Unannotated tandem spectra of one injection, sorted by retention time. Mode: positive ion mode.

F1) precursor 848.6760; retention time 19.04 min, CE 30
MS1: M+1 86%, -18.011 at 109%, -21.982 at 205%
-----
184.0734 | 1000
95.0856 | 950
121.1012 | 896
109.1013 | 719
119.0857 | 702
535.4769 | 633
107.0857 | 601
131.0857 | 513
135.1173 | 510
91.0543 | 475
145.1019 | 457
589.5116 | 453
529.4312 | 441
105.0698 | 423
335.2545 | 412
93.0696 | 405
563.4778 | 393
133.1009 | 373
-----

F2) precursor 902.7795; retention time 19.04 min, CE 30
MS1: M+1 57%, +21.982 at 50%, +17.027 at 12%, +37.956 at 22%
-----
587.5058 | 1000
95.0855 | 885
599.5000 | 785
109.1014 | 762
121.1009 | 527
184.0730 | 409
589.5237 | 409
651.6644 | 404
135.1169 | 347
215.0911 | 341
264.2740 | 302
210.1846 | 285
-----

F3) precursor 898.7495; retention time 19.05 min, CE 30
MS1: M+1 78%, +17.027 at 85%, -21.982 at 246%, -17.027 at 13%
-----
184.0731 | 1000
95.0852 | 117
121.1019 | 107
587.5034 | 99
277.2167 | 95
179.1428 | 95
199.1540 | 84
275.2036 | 84
505.0014 | 83
-----

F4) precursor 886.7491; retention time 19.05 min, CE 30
-----
95.0856 | 1000
109.1012 | 961
201.1646 | 896
131.0856 | 895
173.1328 | 792
121.1011 | 754
135.1166 | 739
567.4406 | 735
185.1349 | 596
159.1166 | 571
93.0698 | 542
119.0857 | 527
145.1008 | 478
117.0700 | 475
105.0699 | 463
107.0856 | 447
575.5025 | 437
157.1025 | 429
-----

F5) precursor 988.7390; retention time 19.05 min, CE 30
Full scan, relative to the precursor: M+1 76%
-----
194.8781 | 1000
293.2615 | 878
134.4326 | 803
110.7348 | 755
-----

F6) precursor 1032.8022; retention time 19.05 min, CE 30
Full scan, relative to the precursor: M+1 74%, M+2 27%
-----
626.5185 | 1000
310.3097 | 486
625.5237 | 435
471.7800 | 217
285.7541 | 212
255.8714 | 194
378.6863 | 194
-----

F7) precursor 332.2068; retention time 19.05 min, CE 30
-----
88.1121 | 1000
169.5621 | 541
141.3667 | 485
79.9164 | 463
87.2178 | 387
71.9709 | 379
-----

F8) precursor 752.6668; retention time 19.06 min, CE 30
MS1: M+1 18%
-----
88.1119 | 1000
147.1833 | 174
111.2815 | 174
128.3145 | 153
124.6723 | 144
-----

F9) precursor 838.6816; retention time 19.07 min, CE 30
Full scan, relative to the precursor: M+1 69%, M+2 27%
-----
561.4979 | 1000
184.0747 | 802
124.1438 | 724
109.1010 | 665
187.1169 | 631
-----

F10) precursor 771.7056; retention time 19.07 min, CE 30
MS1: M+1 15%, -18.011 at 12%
-----
88.1120 | 1000
184.0736 | 365
213.1080 | 186
413.8899 | 178
368.2325 | 172
366.3129 | 165
-----

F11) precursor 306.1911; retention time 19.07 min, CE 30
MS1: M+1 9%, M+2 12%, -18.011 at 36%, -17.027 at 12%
-----
65.0795 | 1000
150.7533 | 811
125.3669 | 782
-----

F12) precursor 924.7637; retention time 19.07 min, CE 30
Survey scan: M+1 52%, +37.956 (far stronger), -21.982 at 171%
-----
836.6473 | 1000
184.0729 | 740
109.1008 | 451
589.5223 | 447
201.1634 | 384
121.1008 | 334
587.5052 | 328
119.0870 | 306
757.6324 | 262
723.4613 | 256
-----

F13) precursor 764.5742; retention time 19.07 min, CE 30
-----
102.1275 | 1000
256.3189 | 40
-----

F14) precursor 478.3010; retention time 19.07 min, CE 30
-----
88.1119 | 1000
-----

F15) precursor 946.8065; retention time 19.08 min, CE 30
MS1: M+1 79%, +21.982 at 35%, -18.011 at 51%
-----
102.1276 | 1000
761.7668 | 974
131.0857 | 918
121.1017 | 898
601.4838 | 793
-----

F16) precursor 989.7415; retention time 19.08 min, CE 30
-----
821.9695 | 1000
190.9354 | 826
188.3427 | 807
-----

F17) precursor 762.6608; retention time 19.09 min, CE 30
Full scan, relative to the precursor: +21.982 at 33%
-----
102.1274 | 1000
228.3063 | 149
88.8358 | 135
129.6760 | 133
132.3246 | 129
-----

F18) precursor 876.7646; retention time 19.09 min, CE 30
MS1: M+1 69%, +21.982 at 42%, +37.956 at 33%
-----
184.0733 | 1000
95.0857 | 880
563.5046 | 838
573.4902 | 674
109.1013 | 671
121.1013 | 627
561.4880 | 533
123.1172 | 499
93.0697 | 400
575.5031 | 396
272.2275 | 387
131.0865 | 384
119.0859 | 370
133.1018 | 369
587.5117 | 351
117.0700 | 331
147.1180 | 329
271.2240 | 289
-----

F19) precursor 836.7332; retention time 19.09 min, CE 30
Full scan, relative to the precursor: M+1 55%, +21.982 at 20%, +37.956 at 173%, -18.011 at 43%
-----
575.5024 | 1000
95.0854 | 935
517.4255 | 884
533.4575 | 821
523.4734 | 688
577.4892 | 598
121.1016 | 585
201.1637 | 549
135.1168 | 510
111.1173 | 434
93.0698 | 383
184.0728 | 376
107.0858 | 354
149.1328 | 351
131.0867 | 342
105.0695 | 322
603.5408 | 304
91.0547 | 302
-----

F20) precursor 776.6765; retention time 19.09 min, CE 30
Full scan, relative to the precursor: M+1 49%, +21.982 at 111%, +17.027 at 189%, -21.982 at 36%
-----
776.6863 | 1000
184.0740 | 412
717.5179 | 216
82.9996 | 199
424.5033 | 197
89.0600 | 192
330.9063 | 188
88.1253 | 184
154.0499 | 171
-----

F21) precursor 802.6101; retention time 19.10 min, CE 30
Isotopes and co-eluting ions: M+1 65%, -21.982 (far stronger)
-----
802.6100 | 1000
184.0736 | 224
368.6858 | 66
240.8627 | 63
375.0932 | 61
-----

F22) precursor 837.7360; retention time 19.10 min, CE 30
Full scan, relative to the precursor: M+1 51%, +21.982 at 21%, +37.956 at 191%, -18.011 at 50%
-----
95.0854 | 1000
121.1014 | 822
534.4571 | 737
97.1007 | 613
577.4930 | 603
109.1014 | 585
578.4872 | 572
332.2744 | 516
107.0859 | 453
-----

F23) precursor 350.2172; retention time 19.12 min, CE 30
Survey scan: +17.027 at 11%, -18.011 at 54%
-----
290.0542 | 1000
275.3300 | 976
112.6520 | 847
56.3236 | 780
-----

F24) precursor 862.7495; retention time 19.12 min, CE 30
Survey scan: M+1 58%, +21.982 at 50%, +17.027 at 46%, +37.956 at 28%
-----
95.0855 | 1000
603.5347 | 896
184.0730 | 892
776.5940 | 578
575.5000 | 549
121.1015 | 517
577.4821 | 516
161.1326 | 500
549.4947 | 481
794.6005 | 481
107.0856 | 473
543.4318 | 461
91.0539 | 455
149.1330 | 446
123.1177 | 422
490.7531 | 418
-----

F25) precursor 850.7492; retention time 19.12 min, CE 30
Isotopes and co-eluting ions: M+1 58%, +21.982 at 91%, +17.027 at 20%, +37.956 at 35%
-----
561.4851 | 1000
589.5168 | 718
95.0856 | 711
535.4680 | 630
533.4582 | 558
184.0747 | 557
135.1175 | 467
94.9734 | 375
236.1505 | 370
225.2588 | 365
-----

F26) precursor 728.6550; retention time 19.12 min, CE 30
-----
424.3499 | 1000
88.1122 | 977
215.8986 | 789
343.8620 | 722
-----

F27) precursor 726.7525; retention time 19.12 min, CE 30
-----
88.1120 | 1000
250.2545 | 587
445.3319 | 298
423.3452 | 275
244.8026 | 242
129.8673 | 211
92.0481 | 201
-----

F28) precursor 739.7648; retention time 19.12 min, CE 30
-----
102.1280 | 1000
88.1125 | 387
268.2626 | 259
123.8420 | 207
583.4856 | 206
-----

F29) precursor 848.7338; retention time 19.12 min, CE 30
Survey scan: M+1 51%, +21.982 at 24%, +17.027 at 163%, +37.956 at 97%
-----
95.0854 | 1000
603.5226 | 972
563.4788 | 962
535.4706 | 953
121.1013 | 931
109.1011 | 838
135.1171 | 820
184.0733 | 750
589.4988 | 616
91.0542 | 496
113.0959 | 450
90.0295 | 448
533.5967 | 435
201.1681 | 415
515.4931 | 406
178.0944 | 404
549.4595 | 399
-----

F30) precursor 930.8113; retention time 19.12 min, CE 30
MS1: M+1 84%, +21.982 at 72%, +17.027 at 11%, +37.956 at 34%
-----
293.2117 | 1000
645.5215 | 213
801.7847 | 196
135.1173 | 183
167.9293 | 172
157.0067 | 165
-----

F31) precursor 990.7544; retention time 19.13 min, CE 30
-----
764.7975 | 1000
444.1636 | 938
343.2266 | 919
176.9822 | 900
-----

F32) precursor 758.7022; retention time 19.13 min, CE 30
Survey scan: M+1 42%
-----
88.1122 | 1000
184.0737 | 644
102.1277 | 356
242.3918 | 238
83.3583 | 230
-----

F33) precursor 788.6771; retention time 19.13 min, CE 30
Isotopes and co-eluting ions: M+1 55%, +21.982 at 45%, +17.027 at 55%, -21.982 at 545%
-----
184.0735 | 1000
615.2631 | 224
-----

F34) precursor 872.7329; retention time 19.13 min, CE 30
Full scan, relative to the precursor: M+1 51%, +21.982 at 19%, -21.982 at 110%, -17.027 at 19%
-----
184.0726 | 1000
121.1016 | 204
872.7403 | 192
109.9529 | 155
-----

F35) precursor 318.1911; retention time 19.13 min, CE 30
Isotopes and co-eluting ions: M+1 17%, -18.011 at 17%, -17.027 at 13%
-----
118.8083 | 1000
-----

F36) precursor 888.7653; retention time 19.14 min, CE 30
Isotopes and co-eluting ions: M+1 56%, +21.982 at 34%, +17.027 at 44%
-----
184.0732 | 1000
575.5006 | 810
95.0854 | 712
149.1323 | 489
109.1012 | 468
261.2213 | 410
585.4918 | 401
93.0695 | 373
549.4893 | 368
121.1006 | 356
113.8852 | 297
135.1166 | 292
345.0183 | 274
107.0860 | 262
-----

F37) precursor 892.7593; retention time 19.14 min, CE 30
-----
109.1012 | 1000
563.5031 | 885
107.0855 | 640
95.0855 | 596
261.2219 | 543
184.0736 | 509
135.1171 | 495
277.2180 | 479
121.1008 | 477
575.5020 | 395
730.2396 | 356
178.9920 | 349
163.1090 | 345
313.7007 | 298
-----

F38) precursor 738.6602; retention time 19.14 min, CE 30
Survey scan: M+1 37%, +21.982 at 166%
-----
88.1120 | 1000
349.3032 | 90
149.2269 | 90
416.8370 | 87
97.4093 | 85
374.4670 | 84
103.4940 | 74
-----

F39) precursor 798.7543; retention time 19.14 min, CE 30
-----
505.4288 | 1000
479.4147 | 823
184.0738 | 811
121.1017 | 765
95.0853 | 664
109.1009 | 554
135.1164 | 481
541.4313 | 462
133.1013 | 459
91.0541 | 439
159.1170 | 391
434.2936 | 365
297.2426 | 354
85.9460 | 338
359.4253 | 332
118.1226 | 306
93.0701 | 304
-----

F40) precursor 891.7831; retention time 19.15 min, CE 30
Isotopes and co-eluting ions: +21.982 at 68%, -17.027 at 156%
-----
184.0727 | 1000
95.0856 | 748
285.2248 | 618
576.5010 | 595
123.1177 | 593
121.1013 | 522
536.7606 | 496
109.1005 | 493
587.4957 | 488
573.4965 | 487
341.2401 | 484
185.0787 | 434
-----

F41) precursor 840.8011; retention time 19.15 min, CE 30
-----
88.1119 | 1000
546.8065 | 533
593.2896 | 504
416.9599 | 490
-----

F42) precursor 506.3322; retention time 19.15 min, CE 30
-----
88.1120 | 1000
253.6583 | 180
237.4962 | 171
399.4588 | 156
-----

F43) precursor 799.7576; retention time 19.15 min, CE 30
-----
184.0732 | 1000
109.1024 | 302
273.0939 | 275
90.9161 | 272
564.7934 | 257
362.7386 | 253
-----

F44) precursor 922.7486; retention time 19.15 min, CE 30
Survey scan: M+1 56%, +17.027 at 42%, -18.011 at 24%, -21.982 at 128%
-----
589.5228 | 1000
922.7568 | 792
109.1010 | 595
612.1943 | 578
378.4118 | 553
135.1160 | 542
323.8094 | 498
-----

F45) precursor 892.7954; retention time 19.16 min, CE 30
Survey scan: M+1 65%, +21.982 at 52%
-----
95.0854 | 1000
121.1013 | 796
563.5018 | 782
109.1009 | 546
277.2141 | 539
587.5085 | 538
293.2115 | 534
187.8909 | 517
184.0735 | 474
752.4751 | 435
378.6943 | 401
103.9162 | 392
549.4843 | 385
-----

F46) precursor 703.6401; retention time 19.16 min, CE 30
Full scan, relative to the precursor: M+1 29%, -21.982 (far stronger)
-----
703.6404 | 1000
133.0864 | 21
89.0597 | 16
-----

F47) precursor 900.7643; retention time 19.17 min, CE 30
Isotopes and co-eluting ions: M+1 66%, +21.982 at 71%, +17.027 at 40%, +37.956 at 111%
-----
95.0855 | 1000
184.0737 | 962
587.5009 | 941
131.0860 | 821
121.1015 | 813
133.1016 | 792
135.1170 | 761
581.4567 | 635
109.1015 | 610
201.1645 | 588
147.1161 | 582
161.1331 | 555
105.0701 | 542
119.0852 | 517
117.0699 | 507
297.2421 | 497
175.1488 | 482
145.1015 | 457
-----

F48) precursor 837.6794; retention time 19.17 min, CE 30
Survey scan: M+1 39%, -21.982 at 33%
-----
604.5379 | 1000
95.0854 | 942
121.1021 | 891
93.0699 | 830
119.0860 | 799
509.0707 | 789
184.0741 | 771
173.1329 | 659
-----

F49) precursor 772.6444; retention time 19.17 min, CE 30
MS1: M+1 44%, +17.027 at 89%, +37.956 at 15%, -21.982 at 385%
-----
184.0737 | 1000
505.4333 | 337
245.9608 | 296
84.9138 | 237
-----

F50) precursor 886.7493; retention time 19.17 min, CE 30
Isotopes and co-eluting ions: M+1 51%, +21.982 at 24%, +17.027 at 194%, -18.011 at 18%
-----
184.0736 | 1000
575.5037 | 175
277.2241 | 128
159.9205 | 122
131.0858 | 113
-----

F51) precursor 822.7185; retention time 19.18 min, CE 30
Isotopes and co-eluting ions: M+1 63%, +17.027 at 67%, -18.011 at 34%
-----
184.0729 | 1000
563.4812 | 761
549.4875 | 616
602.3607 | 443
369.8389 | 401
323.7467 | 338
-----

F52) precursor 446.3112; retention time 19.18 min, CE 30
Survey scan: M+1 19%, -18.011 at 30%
-----
88.1119 | 1000
102.1278 | 474
158.1658 | 256
-----

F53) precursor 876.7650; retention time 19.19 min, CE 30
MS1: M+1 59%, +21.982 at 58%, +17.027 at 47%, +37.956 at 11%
-----
95.0856 | 1000
184.0738 | 928
573.4891 | 869
121.1011 | 738
135.1175 | 707
109.1013 | 702
563.5004 | 562
561.4828 | 562
123.1167 | 488
97.1015 | 409
575.5048 | 404
261.2220 | 398
145.1013 | 356
137.1328 | 347
511.5802 | 340
119.0852 | 330
-----

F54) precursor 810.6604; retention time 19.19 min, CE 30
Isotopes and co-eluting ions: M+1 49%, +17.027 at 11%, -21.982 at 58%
-----
491.4070 | 1000
95.0857 | 818
325.2763 | 735
131.0853 | 644
184.0738 | 605
121.1012 | 602
201.1641 | 577
609.4918 | 539
107.0857 | 506
297.2431 | 438
93.0696 | 371
581.4489 | 341
267.2136 | 321
210.0483 | 297
559.6861 | 292
311.0747 | 285
-----

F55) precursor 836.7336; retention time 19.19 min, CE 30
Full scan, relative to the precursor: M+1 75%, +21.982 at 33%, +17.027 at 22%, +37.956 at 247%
-----
577.5019 | 1000
109.1014 | 913
95.0854 | 877
135.1172 | 642
93.0699 | 595
184.0739 | 580
159.1163 | 515
201.1634 | 500
121.1010 | 478
147.1171 | 428
603.5288 | 415
517.4281 | 405
107.0854 | 388
551.4695 | 359
123.1163 | 354
585.2941 | 344
257.2127 | 340
133.1025 | 338
-----

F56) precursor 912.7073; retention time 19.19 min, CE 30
-----
121.1014 | 1000
119.0860 | 749
117.0698 | 630
113.0959 | 605
133.1012 | 587
184.0725 | 586
159.1172 | 575
354.9622 | 557
-----

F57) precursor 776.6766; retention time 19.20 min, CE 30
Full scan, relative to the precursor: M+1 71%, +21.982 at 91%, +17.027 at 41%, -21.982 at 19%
-----
184.0745 | 1000
293.9288 | 633
302.2663 | 630
206.1021 | 583
298.1581 | 567
-----

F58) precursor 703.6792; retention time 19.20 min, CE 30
-----
133.0857 | 1000
89.0595 | 783
88.1127 | 522
341.3398 | 460
-----

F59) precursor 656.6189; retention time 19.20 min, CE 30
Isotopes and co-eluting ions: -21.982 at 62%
-----
95.0861 | 1000
88.1120 | 890
81.0703 | 798
230.2335 | 737
269.1027 | 737
109.1010 | 720
396.7135 | 649
340.6625 | 646
-----

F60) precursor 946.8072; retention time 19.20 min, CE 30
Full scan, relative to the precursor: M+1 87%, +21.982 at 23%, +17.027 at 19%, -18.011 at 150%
-----
149.1339 | 1000
281.1035 | 755
121.1010 | 741
102.1277 | 676
-----

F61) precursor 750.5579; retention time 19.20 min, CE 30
-----
88.1119 | 1000
95.0852 | 48
630.5523 | 44
-----

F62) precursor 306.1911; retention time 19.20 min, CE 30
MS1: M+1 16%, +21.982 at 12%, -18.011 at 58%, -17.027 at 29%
-----
115.0625 | 1000
59.0326 | 989
-----

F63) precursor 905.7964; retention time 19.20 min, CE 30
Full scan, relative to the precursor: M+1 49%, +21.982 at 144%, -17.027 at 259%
-----
587.5076 | 1000
575.5054 | 864
95.0852 | 858
184.0732 | 791
109.1016 | 754
589.5236 | 748
121.1018 | 515
625.9572 | 492
-----

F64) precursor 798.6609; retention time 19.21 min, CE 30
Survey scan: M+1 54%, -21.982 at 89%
-----
184.0744 | 1000
121.1017 | 982
95.0857 | 912
479.4034 | 608
280.2055 | 585
187.9969 | 582
467.9122 | 562
161.1313 | 542
221.8927 | 491
119.0866 | 472
109.1015 | 472
165.9771 | 467
-----

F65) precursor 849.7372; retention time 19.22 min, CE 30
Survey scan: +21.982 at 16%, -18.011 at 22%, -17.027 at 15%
-----
564.4664 | 1000
95.0854 | 765
184.0736 | 752
590.5109 | 712
132.0893 | 560
319.7485 | 557
97.1017 | 544
205.2486 | 540
281.0064 | 504
358.7462 | 461
397.8158 | 458
-----

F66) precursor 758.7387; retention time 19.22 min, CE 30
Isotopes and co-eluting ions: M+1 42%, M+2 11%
-----
102.1277 | 1000
184.0742 | 355
151.2367 | 264
242.4134 | 261
107.2481 | 256
140.7144 | 239
-----

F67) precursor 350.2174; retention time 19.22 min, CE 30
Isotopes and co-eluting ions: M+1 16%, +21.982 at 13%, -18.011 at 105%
-----
183.3635 | 1000
260.4483 | 982
106.5508 | 969
93.4591 | 927
-----

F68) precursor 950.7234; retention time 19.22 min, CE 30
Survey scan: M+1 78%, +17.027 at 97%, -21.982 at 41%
-----
131.0857 | 1000
119.0854 | 792
184.0731 | 665
109.1014 | 658
105.0700 | 617
147.1164 | 587
121.1016 | 551
133.1014 | 520
117.0704 | 510
201.1656 | 476
179.9436 | 425
151.8256 | 404
372.7414 | 402
356.3537 | 386
261.1154 | 374
-----

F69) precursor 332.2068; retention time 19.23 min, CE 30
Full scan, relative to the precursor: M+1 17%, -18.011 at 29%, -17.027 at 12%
-----
88.1120 | 1000
79.9918 | 385
313.0883 | 373
94.1748 | 362
77.8120 | 346
173.6128 | 334
-----

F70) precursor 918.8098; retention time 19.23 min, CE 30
-----
121.1012 | 1000
589.5238 | 874
293.2123 | 813
109.1013 | 766
601.4868 | 714
585.4841 | 708
135.1166 | 676
149.1327 | 619
107.0855 | 616
102.1276 | 565
277.2174 | 523
97.1009 | 515
619.4958 | 434
261.2226 | 410
787.9786 | 361
776.6602 | 341
442.7966 | 332
-----

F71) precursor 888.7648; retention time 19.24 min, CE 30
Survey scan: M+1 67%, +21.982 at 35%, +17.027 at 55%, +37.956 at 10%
-----
95.0856 | 1000
277.2167 | 959
161.1326 | 873
109.1013 | 872
603.5005 | 869
184.0730 | 821
135.1171 | 783
131.0856 | 726
119.0857 | 695
121.1009 | 673
595.4719 | 632
93.0698 | 592
575.4985 | 567
133.1010 | 515
569.4575 | 511
107.0849 | 473
149.1326 | 428
147.1168 | 415
-----

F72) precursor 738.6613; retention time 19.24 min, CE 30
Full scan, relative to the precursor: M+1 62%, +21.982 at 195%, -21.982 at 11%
-----
81.0701 | 1000
563.4957 | 922
123.1165 | 715
478.3931 | 697
88.1122 | 655
479.3964 | 625
439.3774 | 499
87.9421 | 393
-----

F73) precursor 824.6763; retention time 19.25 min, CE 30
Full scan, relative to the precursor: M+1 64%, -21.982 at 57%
-----
95.0855 | 1000
505.4259 | 915
131.0853 | 564
519.4425 | 544
93.0697 | 513
119.0856 | 483
121.1012 | 476
133.1006 | 475
201.1640 | 470
105.0702 | 466
109.1009 | 444
326.2935 | 428
184.0747 | 404
159.1182 | 355
222.7560 | 318
-----

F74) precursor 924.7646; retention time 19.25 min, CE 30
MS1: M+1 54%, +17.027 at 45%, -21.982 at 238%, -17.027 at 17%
-----
184.0730 | 1000
587.5056 | 342
121.1015 | 139
109.1012 | 97
-----

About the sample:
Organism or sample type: Caenorhabditis elegans
MS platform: Thermo Orbitrap ID-X Tribrid
Genotype: wild type
Material: whole worms (day 1 adults)
Medium: NGM plates with OP50, 51 mM NaCl
Method: positive mode lipidomics, C18
Time: day 1 adult
Run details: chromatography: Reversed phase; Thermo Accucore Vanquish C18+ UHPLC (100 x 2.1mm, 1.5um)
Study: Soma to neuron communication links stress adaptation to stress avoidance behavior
